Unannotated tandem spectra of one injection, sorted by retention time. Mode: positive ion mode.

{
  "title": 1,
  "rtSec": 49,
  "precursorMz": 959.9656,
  "mz_values": [125.9977, 247.9318, 256.9585, 301.0453, 353.9142, 373.9381, 392.9981, 424.4822, 448.8907, 479.0456, 489.5424, 547.3181, 578.8182, 594.8885, 600.3984, 711.9473, 957.9992, 959.9659],
  "intensity_values": [16.2, 11.9, 11.9, 14.5, 12.3, 12.8, 12.3, 15.7, 22.1, 13.2, 16.6, 18.3, 11.9, 14.0, 18.7, 15.3, 100.0, 47.7]
}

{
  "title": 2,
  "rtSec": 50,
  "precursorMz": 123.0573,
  "mz_values": [79.9387, 79.9992, 80.0513, 80.0977, 81.0736, 95.0506, 96.0462, 123.0575],
  "intensity_values": [4.9, 7.9, 59.6, 8.6, 6.9, 8.4, 3.4, 100.0]
}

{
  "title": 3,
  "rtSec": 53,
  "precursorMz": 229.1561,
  "mz_values": [83.0855, 96.0654, 96.0887, 98.0663, 107.9512, 125.9644, 131.9779, 142.0897, 143.0927, 146.9579, 148.0350, 172.0530, 191.1958, 203.0603, 215.0253, 229.1525],
  "intensity_values": [13.6, 8.6, 18.2, 15.1, 7.1, 8.6, 17.0, 26.9, 12.0, 12.0, 7.4, 8.3, 5.6, 12.0, 7.4, 100.0]
}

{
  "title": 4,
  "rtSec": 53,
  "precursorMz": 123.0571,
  "mz_values": [78.0343, 80.0520, 96.0458, 106.0310, 123.0563],
  "intensity_values": [17.1, 37.5, 24.1, 8.1, 100.0]
}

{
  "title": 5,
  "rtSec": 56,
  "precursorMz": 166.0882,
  "mz_values": [84.9633, 93.0715, 102.9720, 103.0555, 118.0664, 120.0837, 120.9832, 121.0669, 154.9865],
  "intensity_values": [25.5, 9.6, 13.7, 24.9, 6.2, 100.0, 3.3, 3.2, 4.4]
}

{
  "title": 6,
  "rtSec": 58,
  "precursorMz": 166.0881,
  "mz_values": [79.0580, 84.9625, 93.0711, 103.0562, 104.0704, 120.0826, 120.9823, 121.0860],
  "intensity_values": [4.6, 17.1, 14.7, 30.8, 3.2, 100.0, 5.7, 5.7]
}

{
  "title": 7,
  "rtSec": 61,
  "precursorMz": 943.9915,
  "mz_values": [100.1157, 113.1090, 270.9595, 279.1040, 299.9282, 315.9400, 370.8974, 431.0354, 467.3221, 480.3218, 488.7811, 526.9732, 565.9612, 615.7364, 650.3290, 681.9716, 941.8137, 944.0055],
  "intensity_values": [8.7, 6.5, 6.5, 10.3, 13.9, 12.3, 7.4, 6.8, 11.3, 7.4, 9.0, 9.7, 10.3, 7.4, 8.7, 15.5, 7.4, 100.0]
}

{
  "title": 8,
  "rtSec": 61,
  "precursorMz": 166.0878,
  "mz_values": [79.0566, 84.9608, 91.0589, 92.0594, 93.0711, 95.0521, 102.9712, 103.0556, 104.0615, 107.0510, 120.0822, 121.0870, 124.0439, 126.9747, 138.9923, 166.0866],
  "intensity_values": [3.2, 17.2, 6.3, 3.2, 6.1, 3.0, 4.3, 27.4, 6.0, 5.7, 100.0, 8.1, 3.3, 3.3, 3.0, 4.4]
}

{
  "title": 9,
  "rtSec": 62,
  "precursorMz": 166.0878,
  "mz_values": [79.0565, 80.0597, 83.0641, 84.9617, 93.0722, 102.9733, 103.0553, 104.0586, 105.0456, 107.0514, 118.0676, 120.0832, 120.9820, 121.0446, 121.0850, 131.0526, 138.9956],
  "intensity_values": [4.6, 3.4, 3.2, 17.8, 8.3, 8.3, 34.4, 3.2, 5.9, 4.3, 3.4, 100.0, 5.5, 3.7, 8.5, 3.2, 4.0]
}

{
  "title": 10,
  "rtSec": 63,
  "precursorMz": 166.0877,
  "mz_values": [79.0559, 84.9623, 88.9939, 93.0713, 102.9711, 103.0557, 104.0591, 107.0520, 120.0829, 120.1358, 121.0904, 139.0334, 148.0785, 166.0894],
  "intensity_values": [15.5, 35.6, 3.6, 5.3, 9.3, 45.2, 3.4, 4.2, 100.0, 4.8, 4.4, 3.1, 3.5, 5.9]
}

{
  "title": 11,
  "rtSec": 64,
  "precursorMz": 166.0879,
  "mz_values": [77.0436, 84.9621, 91.0559, 93.0723, 95.0488, 102.9717, 103.0566, 119.0819, 120.0822, 120.9842, 124.0883, 125.9885, 149.1003, 151.0806],
  "intensity_values": [3.2, 20.1, 7.5, 6.9, 3.5, 3.3, 25.0, 4.0, 100.0, 3.5, 3.2, 3.7, 4.0, 3.6]
}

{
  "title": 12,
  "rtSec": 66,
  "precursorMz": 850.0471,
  "mz_values": [92.0319, 183.9584, 245.9419, 246.9246, 248.9226, 266.9299, 299.9315, 315.9473, 319.9336, 411.9424, 471.9612, 543.9730, 563.9710, 675.9818, 807.9981, 809.0035, 810.0085, 850.0453],
  "intensity_values": [5.5, 7.1, 17.6, 5.4, 7.1, 5.9, 7.5, 7.4, 9.6, 6.3, 6.6, 6.2, 5.3, 19.8, 100.0, 20.3, 8.0, 11.8]
}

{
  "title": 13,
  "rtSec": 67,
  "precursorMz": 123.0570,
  "mz_values": [80.0513, 105.0488, 123.0567],
  "intensity_values": [69.6, 35.0, 100.0]
}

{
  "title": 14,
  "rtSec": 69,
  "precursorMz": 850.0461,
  "mz_values": [75.0087, 232.9503, 245.9355, 246.9238, 248.9169, 254.9797, 257.9348, 319.9361, 357.9518, 543.9603, 563.9608, 583.9687, 655.9725, 675.9761, 693.9985, 807.9998, 809.0012, 850.0488],
  "intensity_values": [3.0, 4.1, 10.3, 3.5, 3.1, 3.1, 3.8, 3.6, 3.0, 6.5, 3.9, 4.1, 3.1, 9.6, 3.7, 100.0, 15.0, 6.6]
}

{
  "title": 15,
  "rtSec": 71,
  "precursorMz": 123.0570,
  "mz_values": [80.0519, 81.0557, 105.0449, 109.0757, 123.0582],
  "intensity_values": [76.2, 7.5, 5.9, 7.9, 100.0]
}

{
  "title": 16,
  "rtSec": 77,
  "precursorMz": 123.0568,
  "mz_values": [78.0354, 80.0507, 96.0489, 106.9502, 123.0569],
  "intensity_values": [7.9, 43.4, 16.7, 6.2, 100.0]
}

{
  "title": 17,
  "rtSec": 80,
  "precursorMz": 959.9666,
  "mz_values": [114.0668, 155.9838, 205.9809, 232.9224, 233.9771, 248.9169, 272.9414, 299.9304, 356.9068, 361.7980, 393.0234, 411.9421, 448.8662, 558.6746, 633.2750, 825.9942, 958.0034, 959.9629],
  "intensity_values": [15.7, 16.6, 19.3, 15.7, 19.7, 15.2, 22.0, 17.9, 12.1, 17.5, 12.6, 13.0, 13.0, 14.8, 15.2, 16.6, 100.0, 38.1]
}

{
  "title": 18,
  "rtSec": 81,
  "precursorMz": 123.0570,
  "mz_values": [80.0519, 80.0923, 96.0489, 106.0321, 123.0562],
  "intensity_values": [62.5, 2.8, 23.1, 15.2, 100.0]
}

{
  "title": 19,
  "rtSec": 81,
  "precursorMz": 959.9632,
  "mz_values": [95.0122, 121.8804, 250.9180, 278.9736, 281.9321, 351.9497, 373.8083, 379.2936, 405.8758, 469.9307, 539.8039, 554.8021, 657.9654, 713.9562, 757.6898, 825.9708, 826.9845, 957.9880],
  "intensity_values": [12.1, 21.4, 10.1, 10.1, 10.5, 15.2, 17.5, 15.2, 12.5, 18.7, 11.7, 10.5, 10.5, 10.9, 10.5, 15.2, 17.1, 100.0]
}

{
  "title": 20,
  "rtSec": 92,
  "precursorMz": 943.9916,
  "mz_values": [328.9759, 338.0139, 385.0874, 392.9683, 398.9335, 431.1352, 547.9017, 654.1106, 657.9877, 670.9425, 682.8622, 704.7165, 706.1312, 865.2715, 876.8889, 883.9969, 903.0011, 943.9913],
  "intensity_values": [6.3, 7.0, 8.7, 5.6, 7.5, 4.2, 8.7, 7.0, 5.6, 5.6, 4.7, 4.2, 4.2, 5.4, 4.5, 4.5, 5.6, 100.0]
}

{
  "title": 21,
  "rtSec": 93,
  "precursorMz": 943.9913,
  "mz_values": [169.0855, 175.9886, 229.1093, 306.8773, 347.0691, 348.8805, 429.3679, 432.0390, 453.9143, 546.7560, 605.8551, 624.2623, 647.8355, 766.8980, 768.7863, 771.7408, 843.9818, 943.9941],
  "intensity_values": [7.5, 7.8, 4.6, 8.0, 7.3, 6.1, 8.3, 8.5, 7.3, 4.9, 5.4, 3.9, 4.6, 5.8, 3.2, 5.6, 7.3, 100.0]
}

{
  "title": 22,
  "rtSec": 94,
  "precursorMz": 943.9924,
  "mz_values": [219.1104, 221.8015, 277.9608, 298.9724, 427.8247, 442.4901, 487.7735, 541.0841, 604.8452, 645.3734, 657.9290, 659.6800, 680.3158, 755.9036, 791.0911, 925.4627, 932.9000, 943.9888],
  "intensity_values": [7.8, 6.4, 8.6, 9.5, 8.8, 9.0, 4.5, 6.2, 4.5, 5.0, 4.3, 9.0, 7.6, 6.7, 8.6, 5.2, 10.4, 100.0]
}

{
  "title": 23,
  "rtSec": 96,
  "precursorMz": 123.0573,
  "mz_values": [78.0352, 80.0525, 96.0462, 123.0575],
  "intensity_values": [10.0, 100.0, 21.3, 68.4]
}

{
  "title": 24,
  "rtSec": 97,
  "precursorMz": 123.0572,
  "mz_values": [78.0364, 80.0507, 123.0559],
  "intensity_values": [24.1, 50.7, 100.0]
}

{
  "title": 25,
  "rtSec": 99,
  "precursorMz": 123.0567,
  "mz_values": [78.0321, 79.0555, 80.0513, 88.9949, 96.0476, 105.0356, 108.0175, 123.0568],
  "intensity_values": [5.3, 5.5, 100.0, 3.6, 18.8, 4.3, 6.6, 88.1]
}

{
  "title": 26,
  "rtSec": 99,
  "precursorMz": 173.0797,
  "mz_values": [84.9614, 102.9721, 115.0007, 120.9842, 136.0733, 138.9906, 139.0784, 173.0810],
  "intensity_values": [100.0, 4.6, 3.2, 8.8, 7.3, 8.8, 6.8, 32.2]
}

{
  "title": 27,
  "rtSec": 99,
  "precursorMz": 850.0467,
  "mz_values": [175.9878, 234.9710, 236.9635, 245.9360, 246.9245, 299.9253, 317.9413, 320.9161, 359.9398, 451.9442, 523.9599, 543.9588, 563.9542, 655.9686, 675.9800, 695.9919, 808.0059, 809.0035],
  "intensity_values": [9.3, 9.7, 8.2, 25.9, 9.4, 7.3, 11.9, 8.3, 7.0, 10.9, 7.7, 14.2, 6.7, 8.9, 33.9, 9.3, 100.0, 22.2]
}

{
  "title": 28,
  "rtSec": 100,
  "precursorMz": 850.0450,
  "mz_values": [108.0256, 182.9849, 185.9521, 236.9571, 245.9415, 246.9232, 256.9691, 299.9296, 319.9304, 390.8587, 471.9557, 543.9587, 583.9746, 655.9764, 675.9818, 807.9990, 809.0050, 850.0461],
  "intensity_values": [6.1, 4.6, 5.7, 5.8, 6.7, 5.3, 5.4, 6.9, 8.4, 4.7, 7.6, 7.1, 4.7, 7.5, 11.4, 100.0, 5.9, 12.3]
}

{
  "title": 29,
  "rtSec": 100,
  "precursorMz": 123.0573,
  "mz_values": [80.0514, 96.0466, 106.0339, 123.0575],
  "intensity_values": [98.1, 12.4, 11.5, 100.0]
}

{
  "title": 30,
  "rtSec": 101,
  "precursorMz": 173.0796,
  "mz_values": [84.9616, 85.9643, 86.9433, 102.9686, 107.9043, 109.1027, 120.9817, 125.9895, 132.0060, 138.9892, 173.0771],
  "intensity_values": [100.0, 8.6, 5.7, 18.8, 7.0, 7.0, 15.9, 9.6, 15.1, 8.1, 4.4]
}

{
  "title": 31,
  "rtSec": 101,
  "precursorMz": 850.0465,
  "mz_values": [155.9842, 232.9247, 245.9403, 248.9182, 266.9236, 295.9432, 319.9341, 339.9457, 471.9586, 523.9604, 543.9568, 563.9722, 655.9782, 675.9780, 695.9925, 808.0003, 809.0012, 850.0466],
  "intensity_values": [6.5, 7.8, 10.2, 6.4, 6.4, 5.8, 8.6, 5.6, 6.9, 6.6, 6.1, 9.8, 10.4, 23.9, 8.0, 100.0, 22.0, 7.0]
}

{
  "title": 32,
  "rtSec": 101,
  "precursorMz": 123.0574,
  "mz_values": [78.0346, 80.0515, 93.0989, 96.0458, 123.0575],
  "intensity_values": [6.5, 100.0, 4.0, 38.1, 63.8]
}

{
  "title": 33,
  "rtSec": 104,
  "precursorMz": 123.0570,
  "mz_values": [78.0482, 80.0515, 96.0477, 123.0568],
  "intensity_values": [6.5, 57.9, 24.3, 100.0]
}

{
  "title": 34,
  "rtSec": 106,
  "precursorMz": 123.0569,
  "mz_values": [80.0516, 96.0459, 97.0521, 106.0296, 123.0582],
  "intensity_values": [55.3, 37.9, 6.1, 8.1, 100.0]
}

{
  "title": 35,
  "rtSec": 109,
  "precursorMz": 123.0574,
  "mz_values": [80.0497, 86.3027, 96.0469, 123.0576],
  "intensity_values": [40.4, 4.2, 22.3, 100.0]
}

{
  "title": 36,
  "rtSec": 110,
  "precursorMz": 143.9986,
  "mz_values": [83.0864, 84.9615, 85.0644, 102.9743, 120.9856, 137.9965, 138.9925],
  "intensity_values": [5.0, 100.0, 7.3, 15.2, 7.4, 4.1, 10.6]
}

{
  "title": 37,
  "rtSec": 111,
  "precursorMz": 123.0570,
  "mz_values": [78.0371, 80.0518, 80.1041, 96.0479, 97.0084, 123.0581],
  "intensity_values": [22.4, 100.0, 4.9, 12.0, 13.6, 67.9]
}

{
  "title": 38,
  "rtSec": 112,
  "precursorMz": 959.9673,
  "mz_values": [114.0663, 139.0074, 198.9603, 211.9691, 270.9432, 308.9626, 344.9251, 401.2951, 482.0303, 494.8627, 499.8454, 512.2843, 566.9706, 589.7278, 713.9708, 825.9702, 957.9880, 959.9611],
  "intensity_values": [16.2, 14.7, 18.6, 14.2, 16.2, 11.8, 21.1, 16.7, 18.1, 18.6, 16.7, 15.7, 17.2, 19.1, 17.2, 16.7, 100.0, 47.1]
}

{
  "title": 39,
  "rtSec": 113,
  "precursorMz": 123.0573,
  "mz_values": [80.0508, 80.9922, 96.0452, 97.0501, 123.0559],
  "intensity_values": [67.7, 7.9, 22.8, 6.2, 100.0]
}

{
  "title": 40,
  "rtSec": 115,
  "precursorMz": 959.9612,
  "mz_values": [95.0100, 162.9904, 223.9733, 263.9370, 281.9521, 290.9344, 317.9351, 355.9139, 359.9439, 385.9242, 464.8359, 518.7234, 650.7297, 673.6797, 693.8018, 714.9671, 786.6041, 957.9993],
  "intensity_values": [14.8, 13.5, 13.5, 10.2, 11.1, 11.9, 15.2, 10.2, 11.5, 10.2, 11.9, 13.5, 10.2, 11.1, 10.7, 11.5, 15.2, 100.0]
}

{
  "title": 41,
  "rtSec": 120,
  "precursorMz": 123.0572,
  "mz_values": [78.0328, 80.0513, 94.0477, 96.0483, 98.0161, 99.0009, 123.0569],
  "intensity_values": [3.8, 71.6, 5.8, 14.0, 6.7, 3.8, 100.0]
}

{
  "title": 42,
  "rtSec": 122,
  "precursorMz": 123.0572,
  "mz_values": [78.0377, 80.0498, 123.0576],
  "intensity_values": [25.1, 47.1, 100.0]
}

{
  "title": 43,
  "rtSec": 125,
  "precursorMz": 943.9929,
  "mz_values": [250.8726, 265.1136, 373.9009, 421.8503, 429.1760, 563.9620, 567.0948, 627.2620, 677.3723, 699.7808, 743.8434, 753.5535, 776.5586, 808.0267, 827.9780, 922.0169, 940.6065, 943.9904],
  "intensity_values": [5.0, 8.2, 6.6, 5.3, 5.7, 5.9, 10.7, 9.6, 6.8, 6.6, 5.3, 6.2, 5.5, 7.8, 5.3, 5.3, 6.4, 100.0]
}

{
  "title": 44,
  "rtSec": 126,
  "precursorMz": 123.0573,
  "mz_values": [79.0381, 80.0523, 80.1107, 81.0531, 96.0482, 123.0562],
  "intensity_values": [9.5, 81.6, 5.3, 9.9, 39.1, 100.0]
}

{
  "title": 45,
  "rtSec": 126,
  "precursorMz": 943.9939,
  "mz_values": [185.0445, 237.0713, 272.9857, 390.8291, 442.7058, 484.9501, 488.7414, 524.7631, 548.7577, 559.8094, 601.9500, 636.9979, 650.1703, 657.9375, 687.3022, 737.7732, 902.0118, 943.9929],
  "intensity_values": [10.7, 7.7, 14.3, 6.7, 13.0, 7.0, 13.7, 12.0, 10.3, 9.3, 6.0, 6.7, 10.0, 8.0, 6.3, 6.3, 12.3, 100.0]
}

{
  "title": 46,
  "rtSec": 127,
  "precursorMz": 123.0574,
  "mz_values": [80.0517, 82.1051, 96.0273, 96.0449],
  "intensity_values": [100.0, 3.1, 11.6, 16.9]
}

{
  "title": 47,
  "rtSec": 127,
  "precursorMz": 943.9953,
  "mz_values": [287.9286, 329.1272, 342.9186, 346.9779, 388.8790, 393.8558, 400.0671, 433.9549, 522.7337, 546.9723, 657.6292, 725.7189, 794.8215, 821.6249, 841.5670, 911.7838, 922.0033, 943.9891],
  "intensity_values": [10.5, 9.5, 4.7, 8.0, 8.0, 4.2, 6.2, 11.5, 5.7, 7.7, 6.2, 8.0, 4.7, 8.5, 5.0, 5.0, 5.7, 100.0]
}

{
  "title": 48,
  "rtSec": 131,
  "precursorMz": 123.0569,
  "mz_values": [80.0514, 81.9958, 96.0467, 97.0522, 123.0575],
  "intensity_values": [87.4, 6.7, 17.8, 6.4, 100.0]
}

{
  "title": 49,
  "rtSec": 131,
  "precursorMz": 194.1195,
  "mz_values": [77.0205, 77.0418, 82.0557, 100.0261, 105.0464, 106.0492, 107.0503, 113.9659, 119.0355, 124.9663, 135.0145, 135.0455, 136.0522, 137.0133, 141.1170, 149.0285, 184.9522, 194.1226],
  "intensity_values": [7.4, 5.5, 5.8, 3.8, 9.7, 4.4, 61.2, 5.2, 4.4, 4.4, 4.3, 100.0, 6.6, 4.8, 8.0, 5.2, 5.5, 23.0]
}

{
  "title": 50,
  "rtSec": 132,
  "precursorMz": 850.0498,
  "mz_values": [154.9983, 175.9909, 183.9561, 245.9379, 248.9222, 268.9384, 299.9235, 319.9399, 339.9470, 436.9474, 543.9704, 613.9838, 655.9708, 675.9783, 693.9916, 808.0023, 808.1454, 809.0112],
  "intensity_values": [5.6, 11.6, 6.7, 15.2, 7.4, 5.4, 5.8, 5.7, 7.4, 6.2, 5.8, 5.9, 8.5, 19.2, 6.2, 100.0, 5.7, 27.6]
}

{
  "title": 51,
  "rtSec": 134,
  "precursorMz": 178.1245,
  "mz_values": [91.0560, 92.0591, 119.0509, 178.1249],
  "intensity_values": [100.0, 8.1, 38.4, 21.1]
}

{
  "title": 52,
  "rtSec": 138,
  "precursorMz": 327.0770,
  "mz_values": [81.0450, 106.0545, 107.0600, 108.0705, 121.0761, 134.0497, 135.0547, 175.0765, 200.0703, 247.1217, 248.1227, 325.1233, 327.0759],
  "intensity_values": [5.2, 6.6, 4.4, 17.1, 3.2, 100.0, 6.7, 18.5, 10.5, 64.6, 5.0, 4.0, 4.8]
}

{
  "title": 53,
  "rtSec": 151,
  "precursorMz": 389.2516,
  "mz_values": [79.0554, 91.0563, 95.0889, 105.0474, 107.0489, 107.0864, 115.0564, 118.0624, 141.0754, 141.0947, 142.0784, 147.0851, 169.0864, 178.1212, 205.1334, 206.1359, 387.2388, 389.2519],
  "intensity_values": [7.6, 5.9, 6.0, 5.9, 5.7, 6.0, 10.5, 4.9, 4.9, 5.0, 5.3, 5.0, 8.0, 18.8, 100.0, 11.5, 28.7, 59.0]
}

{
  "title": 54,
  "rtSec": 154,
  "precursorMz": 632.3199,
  "mz_values": [79.0557, 86.0990, 104.1090, 107.0858, 125.0017, 184.0753, 185.0773, 256.0950, 312.1223, 632.3225],
  "intensity_values": [3.5, 35.7, 29.4, 4.1, 28.4, 100.0, 3.1, 3.9, 3.2, 5.9]
}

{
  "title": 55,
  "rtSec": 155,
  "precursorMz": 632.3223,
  "mz_values": [79.0557, 84.0824, 86.0986, 95.0534, 104.1098, 110.0718, 125.0021, 139.0763, 184.0749, 185.0768, 632.3269],
  "intensity_values": [3.9, 4.4, 33.9, 3.5, 20.7, 3.8, 25.2, 3.2, 100.0, 5.9, 5.3]
}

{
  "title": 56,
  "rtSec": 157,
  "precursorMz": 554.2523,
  "mz_values": [79.0560, 86.0969, 91.0555, 95.0525, 104.1097, 105.0730, 117.0712, 121.1041, 123.0868, 125.0005, 131.0876, 133.1038, 171.0832, 172.0784, 184.0755, 195.0993, 251.1282, 554.2479],
  "intensity_values": [26.7, 29.8, 61.4, 17.8, 23.4, 20.6, 16.1, 15.9, 18.7, 21.8, 15.2, 14.5, 19.4, 12.7, 100.0, 16.6, 15.4, 22.0]
}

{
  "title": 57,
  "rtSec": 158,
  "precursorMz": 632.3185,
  "mz_values": [86.0980, 95.0876, 104.1092, 125.0013, 126.0045, 127.0770, 184.0753, 185.0784, 224.1050, 256.0942, 632.3143],
  "intensity_values": [30.2, 3.0, 25.7, 31.7, 3.4, 3.0, 100.0, 8.0, 3.5, 6.8, 6.4]
}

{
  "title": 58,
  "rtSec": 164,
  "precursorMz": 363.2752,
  "mz_values": [79.0574, 91.0553, 93.0746, 97.0644, 105.0471, 113.0600, 121.0146, 121.1041, 123.0821, 137.0090, 153.0053, 155.0198, 157.0227, 167.1093, 171.0161, 172.0146, 173.0138, 173.1206],
  "intensity_values": [8.2, 12.1, 9.7, 10.9, 6.0, 5.6, 9.2, 9.9, 10.9, 24.1, 41.0, 50.0, 6.6, 5.8, 100.0, 18.8, 14.2, 5.8]
}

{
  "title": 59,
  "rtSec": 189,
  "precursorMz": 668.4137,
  "mz_values": [81.0358, 86.0984, 104.1094, 125.0014, 184.0753, 185.0794, 475.3382],
  "intensity_values": [3.8, 31.2, 3.8, 26.0, 100.0, 8.4, 4.8]
}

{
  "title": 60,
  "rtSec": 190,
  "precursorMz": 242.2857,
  "mz_values": [81.0756, 242.2847],
  "intensity_values": [15.9, 100.0]
}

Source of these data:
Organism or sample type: Mus musculus
MS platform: maXis
Sample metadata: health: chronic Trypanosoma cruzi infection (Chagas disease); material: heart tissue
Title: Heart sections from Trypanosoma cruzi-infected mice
